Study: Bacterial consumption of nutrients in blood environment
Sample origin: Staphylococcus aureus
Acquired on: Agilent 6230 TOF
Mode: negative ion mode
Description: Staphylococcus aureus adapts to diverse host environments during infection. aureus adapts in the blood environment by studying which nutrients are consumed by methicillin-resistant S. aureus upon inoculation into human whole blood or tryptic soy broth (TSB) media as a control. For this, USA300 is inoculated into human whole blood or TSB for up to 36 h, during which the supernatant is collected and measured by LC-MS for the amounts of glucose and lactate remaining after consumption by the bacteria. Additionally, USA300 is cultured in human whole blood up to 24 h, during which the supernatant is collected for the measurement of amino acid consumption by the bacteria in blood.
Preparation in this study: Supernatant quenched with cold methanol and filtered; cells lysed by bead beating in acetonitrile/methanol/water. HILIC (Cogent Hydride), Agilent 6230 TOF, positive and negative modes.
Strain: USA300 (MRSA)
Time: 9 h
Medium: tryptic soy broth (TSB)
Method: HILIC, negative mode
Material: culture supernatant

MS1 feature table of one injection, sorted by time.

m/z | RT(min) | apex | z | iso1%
429.166 | 12.53 | 6.3e3 | - | -
92.927 | 12.54 | 3.3e4 | - | -
630.345 | 12.54 | 2.7e4 | 1 | 43
771.375 | 12.54 | 1.5e4 | 1 | 39
652.326 | 12.54 | 1.4e4 | 1 | 45
164.945 | 12.56 | 3.7e4 | - | -
94.924 | 12.56 | 2.4e4 | - | -
111.862 | 12.56 | 6.9e3 | - | -
222.902 | 12.56 | 6.2e3 | - | -
335.057 | 12.58 | 2.9e4 | 1 | 13
210.965 | 12.58 | 1.8e4 | - | -
540.190 | 12.58 | 6.0e3 | - | -
592.283 | 12.58 | 5.7e3 | - | -
137.003 | 12.58 | 5.5e3 | - | -
460.222 | 12.59 | 2.7e4 | 1 | 28
263.096 | 12.59 | 2.3e4 | - | -
413.065 | 12.59 | 2.1e4 | 1 | 19
208.933 | 12.59 | 1.9e4 | - | -
357.038 | 12.59 | 1.6e4 | - | -
491.081 | 12.59 | 1.5e4 | 1 | 26
615.188 | 12.59 | 1.1e4 | 1 | 30
537.172 | 12.59 | 9.8e3 | - | -
353.008 | 12.59 | 9.7e3 | - | -
355.005 | 12.59 | 6.8e3 | - | -
270.954 | 12.59 | 6.2e3 | - | -
414.994 | 12.59 | 6.2e3 | - | -
357.133 | 12.59 | 5.6e3 | - | -
375.064 | 12.61 | 1.1e4 | - | -
232.932 | 12.61 | 8.6e3 | - | -
306.927 | 12.61 | 8.4e3 | - | -
126.954 | 12.61 | 7.1e3 | - | -
431.023 | 12.61 | 6.6e3 | - | -
250.964 | 12.61 | 5.9e3 | - | -
441.052 | 12.61 | 5.3e3 | - | -
531.258 | 12.63 | 7.2e3 | - | -
1037.991 | 12.63 | 6.9e3 | - | -
660.808 | 12.68 | 3.4e4 | 2 | 70
671.798 | 12.68 | 2.2e4 | 2 | 76
682.790 | 12.68 | 1.4e4 | 2 | 70
498.176 | 12.68 | 8.1e3 | - | -
743.332 | 12.68 | 7.6e3 | - | -
693.782 | 12.68 | 7.4e3 | 1 | 49
670.356 | 12.68 | 5.2e3 | - | -
589.780 | 12.69 | 8.3e3 | - | -
1179.563 | 12.69 | 7.8e3 | - | -
291.120 | 12.73 | 3.7e4 | 1 | 18
444.209 | 12.73 | 2.2e4 | 1 | 26
799.377 | 12.73 | 1.0e4 | - | -
515.318 | 12.74 | 4.8e4 | 1 | 33
801.409 | 12.74 | 4.4e4 | 1 | 49
629.361 | 12.74 | 4.1e4 | - | -
823.391 | 12.74 | 2.3e4 | - | -
892.396 | 12.74 | 2.2e4 | 1 | 49
674.323 | 12.74 | 1.9e4 | - | -
581.304 | 12.74 | 1.4e4 | 1 | 30
742.443 | 12.74 | 1.3e4 | - | -
1158.093 | 12.74 | 1.2e4 | 1 | 41
588.332 | 12.74 | 1.1e4 | - | -
345.152 | 12.74 | 1.1e4 | - | -
783.381 | 12.74 | 8.8e3 | - | -
542.239 | 12.74 | 8.8e3 | - | -
845.374 | 12.74 | 8.0e3 | - | -
586.391 | 12.76 | 2.0e4 | - | -
418.131 | 12.76 | 2.0e4 | - | -
350.143 | 12.76 | 1.3e4 | - | -
340.114 | 12.76 | 1.2e4 | - | -
884.454 | 12.76 | 8.9e3 | - | -
573.281 | 12.76 | 7.9e3 | - | -
537.300 | 12.76 | 7.2e3 | - | -
431.217 | 12.78 | 4.2e4 | 1 | 25
381.223 | 12.78 | 2.5e4 | - | -
509.278 | 12.78 | 2.2e4 | - | -
473.307 | 12.78 | 2.0e4 | - | -
475.287 | 12.78 | 1.9e4 | - | -
511.277 | 12.78 | 1.6e4 | - | -
417.201 | 12.78 | 1.4e4 | - | -
435.244 | 12.78 | 1.4e4 | - | -
383.204 | 12.78 | 1.4e4 | - | -
531.286 | 12.78 | 1.1e4 | - | -
419.186 | 12.78 | 9.6e3 | - | -
525.278 | 12.78 | 8.1e3 | - | -
557.293 | 12.78 | 8.0e3 | - | -
639.298 | 12.78 | 7.7e3 | 1 | 38
523.296 | 12.78 | 6.0e3 | - | -
410.216 | 12.79 | 3.9e4 | - | -
530.293 | 12.79 | 3.5e4 | - | -
309.168 | 12.79 | 2.4e4 | - | -
273.192 | 12.79 | 2.0e4 | - | -
579.324 | 12.79 | 1.7e4 | - | -
154.972 | 12.79 | 1.6e4 | - | -
422.252 | 12.79 | 1.5e4 | - | -
409.166 | 12.79 | 1.4e4 | - | -
204.969 | 12.79 | 1.3e4 | - | -
387.187 | 12.79 | 9.3e3 | - | -
408.235 | 12.79 | 8.9e3 | - | -
311.166 | 12.79 | 8.8e3 | - | -
479.275 | 12.79 | 8.2e3 | - | -
389.169 | 12.79 | 7.5e3 | - | -
452.261 | 12.79 | 5.5e3 | - | -
446.191 | 12.81 | 2.3e4 | 1 | 25
